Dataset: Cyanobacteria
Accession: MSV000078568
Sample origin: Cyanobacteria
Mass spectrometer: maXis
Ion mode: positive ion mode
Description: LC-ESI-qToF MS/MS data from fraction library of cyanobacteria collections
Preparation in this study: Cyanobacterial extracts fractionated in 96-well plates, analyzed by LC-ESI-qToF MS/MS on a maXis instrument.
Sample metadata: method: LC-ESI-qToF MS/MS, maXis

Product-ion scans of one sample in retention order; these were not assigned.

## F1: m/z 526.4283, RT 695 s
Strong (above 40% of base peak): m/z 278.222, 280.233, 426.388, 444.393, 480.367, 481.369, 482.364, 490.436, 523.603, 524.577, 524.604, 524.877
Medium (10-40%): m/z 194.127, 236.184, 276.210, 279.226, 444.454, 445.397, 455.315, 522.597, 523.380, 524.363

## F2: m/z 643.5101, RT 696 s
Strong (above 40% of base peak): m/z 205.084, 245.116, 477.326, 559.397, 597.495
Medium (10-40%): m/z 175.111, 195.103, 206.079, 207.097, 247.132, 316.200, 317.205, 331.182, 347.261, 407.283, 478.331, 547.398, 598.483, 629.469, 630.481, 640.417, 641.449

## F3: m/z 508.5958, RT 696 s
Strong (above 40% of base peak): m/z 109.107, 240.277, 256.310, 283.316, 286.304, 343.208, 357.285, 373.232, 381.193, 441.283, 446.440, 469.324, 471.105, 473.470, 505.326, 506.413
Medium (10-40%): m/z 255.291, 265.970, 268.337, 272.144, 307.213, 450.510

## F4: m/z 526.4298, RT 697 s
Strong (above 40% of base peak): m/z 278.222, 480.373, 482.367
Medium (10-40%): m/z 152.083, 180.113, 208.147, 226.951, 236.175, 260.211, 276.209, 279.221, 280.239, 296.232, 426.378, 444.395, 445.397, 464.523, 481.375, 483.367, 490.439, 523.599, 524.477

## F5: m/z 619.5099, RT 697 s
Strong (above 40% of base peak): m/z 207.101, 235.130, 407.277
Medium (10-40%): m/z 121.063, 149.093, 208.102, 236.135, 291.195, 292.193, 293.209, 304.272, 447.379, 512.428, 548.402, 549.397, 616.467, 617.469
Weak (below 10%): m/z 194.127, 294.220, 305.280, 352.252, 482.312

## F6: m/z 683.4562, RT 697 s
Strong (above 40% of base peak): m/z 123.093, 156.112, 179.079, 193.092, 211.099, 263.160, 308.117, 319.226, 335.283, 345.202, 474.987, 532.371, 537.480, 548.401, 550.395, 619.479, 625.449, 641.574, 653.750, 680.481, 681.514, 681.773

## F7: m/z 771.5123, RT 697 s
Strong (above 40% of base peak): m/z 226.950
Medium (10-40%): m/z 122.095, 136.118, 142.070, 150.135, 255.171, 305.146, 362.928, 362.975, 383.206, 384.243, 430.909, 474.337, 494.376, 498.898, 566.881, 568.905, 587.486, 603.467, 635.476, 769.492, 769.542

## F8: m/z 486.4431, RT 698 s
Strong (above 40% of base peak): m/z 228.137, 301.207, 316.259, 317.267, 337.157, 351.208, 362.921, 422.892, 456.080, 456.327, 461.347, 482.265, 483.268, 483.298, 484.251, 484.327, 484.366, 484.775

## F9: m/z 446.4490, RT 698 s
Strong (above 40% of base peak): m/z 226.949, 243.942, 280.268, 292.259, 303.112, 377.238, 418.443, 419.445, 444.300, 444.344
Medium (10-40%): m/z 185.211, 186.222, 250.218, 251.220, 261.257, 281.271, 290.243, 311.303, 334.304, 343.153, 399.240, 420.457

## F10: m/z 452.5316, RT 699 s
Strong (above 40% of base peak): m/z 109.078, 111.076, 127.113, 178.997, 187.038, 188.098, 222.089, 226.212, 229.277, 244.172, 249.825, 252.246, 264.163, 272.137, 303.164, 346.208, 385.177, 409.113, 413.179, 418.262, 433.729, 450.276

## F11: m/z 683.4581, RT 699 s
Strong (above 40% of base peak): m/z 193.094, 201.016, 212.057, 263.160, 275.155, 287.145, 359.226, 463.477, 618.984, 680.491, 681.454
Medium (10-40%): m/z 100.078, 150.131, 235.170, 280.191, 297.304, 301.224, 319.222, 321.248, 385.154, 422.291, 618.489

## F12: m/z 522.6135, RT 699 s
Strong (above 40% of base peak): m/z 278.221, 444.393, 480.376, 519.564
Medium (10-40%): m/z 218.099, 236.129, 240.242, 280.240, 286.168, 303.140, 356.233, 453.234, 464.515, 478.253, 498.371, 519.377, 519.616, 519.851, 520.305, 520.348, 520.463, 520.589

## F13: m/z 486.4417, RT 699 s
Strong (above 40% of base peak): m/z 226.952, 264.036, 441.285, 442.303, 445.338, 446.428, 447.435, 457.125, 481.269, 483.284, 483.337, 483.368, 484.270, 484.373

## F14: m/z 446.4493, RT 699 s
Strong (above 40% of base peak): m/z 243.942, 292.261, 418.438
Medium (10-40%): m/z 94.069, 107.091, 107.965, 121.104, 124.077, 150.023, 184.200, 186.217, 250.218, 252.274, 281.277, 294.304, 321.070, 418.322, 419.440, 420.463, 443.244, 443.305, 444.454

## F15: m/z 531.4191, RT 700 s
Strong (above 40% of base peak): m/z 191.105, 253.103
Medium (10-40%): m/z 487.421, 528.411, 529.324, 529.408
Weak (below 10%): m/z 97.103, 129.998, 181.122, 192.107, 209.113, 210.117, 247.131, 250.199, 283.266, 328.325, 399.349, 421.192, 483.359, 489.306, 498.386, 529.359

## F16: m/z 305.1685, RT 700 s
Strong (above 40% of base peak): m/z 166.993, 213.232, 225.034, 236.986, 239.116, 245.087, 249.124, 252.129, 259.129, 303.103, 303.150

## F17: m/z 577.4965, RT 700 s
Strong (above 40% of base peak): m/z 263.162
Medium (10-40%): m/z 264.169, 347.257, 441.288, 546.377, 575.416
Weak (below 10%): m/z 150.125, 158.968, 235.133, 238.157, 249.150, 265.167, 291.196, 293.212, 298.159, 346.315, 407.240, 517.436, 534.559, 574.467, 575.365, 575.473

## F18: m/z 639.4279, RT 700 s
Strong (above 40% of base peak): m/z 119.084, 148.002, 173.078, 245.118, 277.222, 283.979, 324.329, 333.201, 360.220, 367.129, 379.203, 427.222, 444.941, 535.395, 569.312, 570.318, 571.422, 592.477, 597.473, 635.490, 637.435, 637.501

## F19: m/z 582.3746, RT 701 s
Strong (above 40% of base peak): m/z 546.378
Medium (10-40%): m/z 510.402, 547.379, 548.376
Weak (below 10%): m/z 122.098, 235.132, 243.939, 282.316, 430.919, 447.916, 492.552, 511.417, 536.579, 541.444, 547.456, 548.735, 549.374, 563.461, 579.343, 579.469, 580.548, 580.643

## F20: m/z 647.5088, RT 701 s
Strong (above 40% of base peak): m/z 263.163, 559.399
Medium (10-40%): m/z 153.051, 235.132, 304.279, 313.273, 317.208, 319.225, 321.245, 407.274, 408.264, 447.905, 517.381, 518.400, 519.365, 545.403, 546.372, 560.394, 599.490, 629.472, 644.479, 645.479

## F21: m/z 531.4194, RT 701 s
Strong (above 40% of base peak): m/z 191.104, 253.105, 482.362
Medium (10-40%): m/z 50.895, 135.004, 180.960, 193.124, 201.109, 209.116, 225.144, 226.256, 226.952, 248.154, 248.214, 251.036, 254.105, 290.238, 398.355, 414.376, 421.167, 528.407, 529.400

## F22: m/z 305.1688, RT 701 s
Strong (above 40% of base peak): m/z 91.052, 186.127, 212.235, 212.265, 240.085, 243.178, 254.290, 303.059, 303.100, 303.145, 303.191, 303.219

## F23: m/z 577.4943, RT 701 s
Strong (above 40% of base peak): m/z 263.161
Medium (10-40%): m/z 249.145, 264.162, 265.175, 282.310, 291.192, 292.192, 298.055, 347.259, 363.258, 407.303, 492.558, 546.382, 574.459, 575.381, 575.437, 575.477
Weak (below 10%): m/z 250.155, 297.187, 309.294, 311.334, 371.287

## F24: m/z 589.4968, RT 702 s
Strong (above 40% of base peak): m/z 304.227, 586.349
Medium (10-40%): m/z 121.103, 194.090, 235.838, 246.984, 260.212, 313.274, 355.241, 403.298, 439.151, 457.409, 459.369, 493.375, 525.313, 548.374, 550.390, 552.358, 574.527, 587.351, 587.458, 587.607

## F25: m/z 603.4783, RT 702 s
Strong (above 40% of base peak): m/z 291.261, 505.506, 560.508, 601.588
Medium (10-40%): m/z 191.156, 192.160, 219.260, 232.198, 313.342, 347.296, 421.248, 478.469, 479.474, 504.538, 506.508, 514.451, 537.598, 545.536, 561.518, 561.584, 562.506, 601.500

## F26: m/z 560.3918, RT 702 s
Strong (above 40% of base peak): m/z 278.287, 460.446, 478.466, 479.474, 480.473, 514.451, 558.589
Medium (10-40%): m/z 140.112, 208.193, 260.270, 296.303, 329.289, 356.280, 442.489, 447.320, 479.843, 515.458, 516.461, 518.583, 553.000, 557.562, 557.631

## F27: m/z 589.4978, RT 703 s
Strong (above 40% of base peak): m/z 525.406, 586.482, 587.497, 587.604
Medium (10-40%): m/z 131.116, 175.187, 228.131, 235.190, 252.932, 265.232, 304.297, 307.384, 310.212, 317.385, 459.445, 537.607, 548.505, 549.509, 587.254, 587.540, 587.765, 589.494

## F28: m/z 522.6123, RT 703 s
Strong (above 40% of base peak): m/z 519.390, 520.705, 520.951
Medium (10-40%): m/z 99.139, 122.152, 126.131, 141.065, 184.933, 236.191, 240.279, 263.314, 388.949, 437.370, 440.517, 455.401, 477.553, 490.792, 504.440, 518.628, 519.436, 519.476, 519.984

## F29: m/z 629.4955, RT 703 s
Strong (above 40% of base peak): m/z 627.612
Medium (10-40%): m/z 148.064, 150.988, 233.178, 247.190, 303.216, 315.270, 337.267, 351.385, 365.348, 420.439, 536.515, 559.589, 563.593, 564.595, 571.554, 580.461, 583.542, 626.542, 626.653, 627.531, 627.671

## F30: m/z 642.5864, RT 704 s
Strong (above 40% of base peak): m/z 165.093, 263.225, 519.489, 639.557, 640.565
Medium (10-40%): m/z 172.163, 204.166, 205.131, 206.137, 207.147, 283.333, 304.348, 317.271, 317.294, 319.299, 331.264, 485.511, 487.530, 597.621, 598.627, 607.591, 639.622

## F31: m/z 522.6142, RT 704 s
Strong (above 40% of base peak): m/z 95.107, 125.164, 135.034, 159.019, 165.159, 174.997, 175.081, 183.130, 211.048, 267.307, 269.282, 287.222, 332.389, 387.177, 462.551, 485.517, 508.470, 519.463, 519.509, 520.524, 520.626, 520.693

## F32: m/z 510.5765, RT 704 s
Strong (above 40% of base peak): m/z 508.704
Medium (10-40%): m/z 159.009, 242.988, 315.233, 442.409, 467.038, 469.449, 471.225, 472.225, 472.477, 490.458, 507.434, 507.468, 507.930, 508.447, 508.768
Weak (below 10%): m/z 95.036, 242.207, 302.250, 319.302, 441.408, 446.875

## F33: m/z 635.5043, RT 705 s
Strong (above 40% of base peak): m/z 226.952, 362.926, 430.917, 632.497, 632.595, 633.503, 633.590
Medium (10-40%): m/z 158.968, 180.079, 251.115, 263.156, 277.215, 319.221, 407.271, 408.276, 433.256, 477.371, 498.903, 569.315, 577.463, 597.372, 631.487

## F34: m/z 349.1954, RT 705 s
Strong (above 40% of base peak): m/z 159.156, 347.100, 347.170, 347.250, 347.326
Medium (10-40%): m/z 129.994, 247.917, 289.216, 290.182, 347.137, 347.211

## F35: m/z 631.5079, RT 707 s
Strong (above 40% of base peak): m/z 158.964, 226.953, 362.928, 629.359, 629.473
Medium (10-40%): m/z 150.130, 159.968, 161.128, 177.111, 211.059, 211.092, 246.163, 270.188, 286.190, 294.939, 345.237, 461.319, 560.444, 563.850, 565.488, 627.460, 628.464

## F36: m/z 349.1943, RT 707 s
Strong (above 40% of base peak): m/z 129.985, 169.157, 177.027, 193.777, 202.140, 229.171, 261.113, 302.084, 303.209, 305.211, 347.141, 347.257
Medium (10-40%): m/z 347.168

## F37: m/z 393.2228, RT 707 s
Strong (above 40% of base peak): m/z 116.058, 149.018, 158.964, 204.088, 284.254, 300.203, 325.060, 327.076, 353.168, 362.194, 391.154
Medium (10-40%): m/z 162.900, 197.196, 217.063, 230.006, 278.120, 327.137, 373.222, 391.195

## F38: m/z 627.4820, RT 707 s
Strong (above 40% of base peak): m/z 153.038, 177.051, 209.116, 217.092, 226.958, 232.142, 246.177, 285.100, 313.182, 313.268, 323.280, 329.288, 372.285, 374.245, 435.229, 563.467, 624.364, 624.403, 624.662, 625.389, 625.467, 625.529

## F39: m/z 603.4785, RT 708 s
Strong (above 40% of base peak): m/z 151.082, 167.126, 185.191, 192.159, 209.142, 219.155, 291.261, 307.119, 317.336, 319.300, 345.345, 347.298, 350.338, 368.442, 402.028, 421.256, 440.446, 470.355, 575.549, 600.760, 601.130, 601.612

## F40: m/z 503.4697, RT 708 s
Strong (above 40% of base peak): m/z 166.132, 189.028, 191.110, 250.886, 267.027, 268.206, 302.053, 303.043, 307.346, 369.282, 398.861, 460.286, 460.513, 462.397, 463.215, 464.565, 500.663, 500.716, 500.917, 501.424, 501.490, 501.552

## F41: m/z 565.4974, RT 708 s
Strong (above 40% of base peak): m/z 159.000, 227.008, 363.013, 477.509, 563.438, 563.591
Medium (10-40%): m/z 217.209, 266.033, 318.109, 379.416, 393.424, 420.324, 422.367, 431.020, 433.294, 447.325, 466.528, 478.505, 520.709, 536.429, 562.589, 563.507

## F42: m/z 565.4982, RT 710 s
Strong (above 40% of base peak): m/z 227.004, 477.504, 478.511, 563.597
Medium (10-40%): m/z 121.125, 159.001, 209.203, 239.125, 295.006, 296.018, 307.287, 307.334, 363.015, 393.434, 431.008, 436.483, 532.489, 547.608, 548.606, 562.608, 563.432, 563.518

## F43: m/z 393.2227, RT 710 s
Strong (above 40% of base peak): m/z 150.068, 163.137, 172.160, 227.003, 233.201, 256.049, 260.067, 261.204, 324.263, 350.271, 375.456, 390.367, 391.252, 391.379, 391.417
Medium (10-40%): m/z 391.231

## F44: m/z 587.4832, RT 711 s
Strong (above 40% of base peak): m/z 226.954, 585.374, 585.447
Medium (10-40%): m/z 95.088, 108.050, 108.081, 127.124, 221.164, 228.148, 243.240, 304.222, 305.239, 311.218, 360.292, 366.046, 383.004, 475.315, 477.469, 517.321, 584.550, 585.295, 585.338

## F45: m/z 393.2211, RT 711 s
Strong (above 40% of base peak): m/z 149.027, 158.963, 172.122, 209.109, 226.953, 253.181, 259.090, 325.048, 375.361, 391.192, 391.276

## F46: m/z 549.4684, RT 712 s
Strong (above 40% of base peak): m/z 207.095
Medium (10-40%): m/z 149.095, 149.132, 151.128, 175.961, 177.124, 208.098, 217.191, 226.946, 282.319, 310.323, 319.215, 435.822, 456.431, 481.249, 514.366, 546.399, 547.386, 547.405, 547.417, 547.467, 547.881

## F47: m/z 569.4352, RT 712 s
Strong (above 40% of base peak): m/z 158.973, 226.951, 291.193, 362.926, 430.914, 503.451, 504.464, 566.482, 566.615, 567.482
Medium (10-40%): m/z 90.979, 122.095, 139.122, 240.277, 265.957, 266.219, 268.299, 282.320, 292.198, 300.965, 301.227, 567.624

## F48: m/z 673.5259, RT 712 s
Strong (above 40% of base peak): m/z 193.085, 198.051, 211.057, 233.124, 235.133, 263.165, 344.227, 407.279, 408.266, 449.316, 504.376, 507.355, 533.382, 543.406, 585.408, 607.493, 625.505, 627.510, 655.494, 670.480, 671.430, 671.490

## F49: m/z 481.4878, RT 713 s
Strong (above 40% of base peak): m/z 243.244, 244.249, 254.283, 441.299, 444.420
Medium (10-40%): m/z 162.099, 226.947, 255.285, 271.264, 278.106, 312.300, 433.053, 435.359, 440.467, 442.299, 443.310, 445.408, 464.428, 479.241, 479.297, 479.376, 479.411

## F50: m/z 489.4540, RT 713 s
Strong (above 40% of base peak): m/z 149.057, 158.963, 200.985, 226.954, 228.846, 240.271, 268.289, 271.956, 351.152, 417.184, 419.144, 422.307, 443.331, 444.144, 447.375, 469.294, 486.291, 486.402, 486.498, 487.303, 487.375, 487.410

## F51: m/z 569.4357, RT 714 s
Strong (above 40% of base peak): m/z 139.112, 158.962, 226.954, 291.196, 362.927, 430.916, 503.456, 504.472, 566.471, 567.417, 567.456, 567.624
Medium (10-40%): m/z 231.115, 294.937, 329.202, 359.273, 437.245, 498.883, 510.568, 566.627, 567.290, 567.536

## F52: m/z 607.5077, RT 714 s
Strong (above 40% of base peak): m/z 604.490, 605.429, 605.488
Medium (10-40%): m/z 150.128, 151.133, 158.965, 175.951, 251.173, 265.960, 319.215, 404.910, 420.301, 471.525, 503.412, 522.403, 547.474, 548.471, 567.445, 576.867, 587.480, 589.483, 594.250

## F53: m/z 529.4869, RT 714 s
Strong (above 40% of base peak): m/z 226.956, 243.238, 313.291, 360.209, 448.448, 449.506, 484.428, 489.442, 526.292, 526.428, 527.417
Medium (10-40%): m/z 217.101, 230.085, 259.931, 347.285, 391.162, 402.313, 449.447, 459.306, 482.356, 498.786, 526.391

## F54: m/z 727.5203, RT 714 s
Strong (above 40% of base peak): m/z 218.149, 220.104, 250.108, 685.440, 686.451, 687.466, 723.466, 724.505, 724.543, 725.514, 725.564
Medium (10-40%): m/z 130.160, 150.127, 226.956, 355.182, 362.922, 388.879, 465.324, 592.811, 657.401, 725.423, 725.607

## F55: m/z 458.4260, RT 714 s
Strong (above 40% of base peak): m/z 184.204, 256.265, 393.215, 418.408, 422.433
Medium (10-40%): m/z 97.097, 122.097, 158.973, 172.172, 185.210, 186.187, 226.265, 226.945, 257.266, 273.083, 313.328, 351.294, 410.341, 455.309, 456.016, 456.318, 456.381

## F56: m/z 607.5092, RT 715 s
Strong (above 40% of base peak): m/z 604.490, 605.491
Medium (10-40%): m/z 209.152, 420.307, 533.414, 586.478, 589.485
Weak (below 10%): m/z 150.128, 153.053, 181.080, 208.144, 210.155, 421.323, 422.324, 463.374, 464.383, 491.410, 493.387, 547.475, 587.483, 590.485, 605.428

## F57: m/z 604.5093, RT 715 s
Strong (above 40% of base peak): m/z 150.129, 209.151, 420.311, 586.482, 589.474, 601.464
Medium (10-40%): m/z 153.057, 216.229, 277.173, 303.193, 303.261, 338.174, 421.145, 421.318, 422.338, 463.372, 482.426, 533.409, 534.416, 587.471, 589.870, 602.499

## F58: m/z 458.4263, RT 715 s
Strong (above 40% of base peak): m/z 184.204, 256.262, 257.274, 418.409, 422.431, 455.320
Medium (10-40%): m/z 90.977, 95.089, 115.136, 199.221, 217.110, 224.211, 250.240, 258.275, 288.219, 352.346, 387.147, 419.397, 423.429, 424.448, 456.297, 456.722

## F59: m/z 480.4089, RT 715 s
Strong (above 40% of base peak): m/z 131.091, 277.253, 441.295, 444.419
Medium (10-40%): m/z 110.107, 138.030, 186.125, 212.234, 226.261, 240.280, 256.265, 380.428, 396.143, 411.297, 423.494, 436.363, 444.505, 445.409, 448.457, 464.519, 477.280, 478.435

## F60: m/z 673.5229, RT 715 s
Strong (above 40% of base peak): m/z 193.081, 235.130, 607.491
Medium (10-40%): m/z 236.184, 263.160, 291.201, 343.227, 348.265, 349.270, 475.415, 504.387, 515.437, 545.384, 546.388, 604.496, 608.486, 625.526, 628.539, 655.493, 656.476, 671.513, 671.616
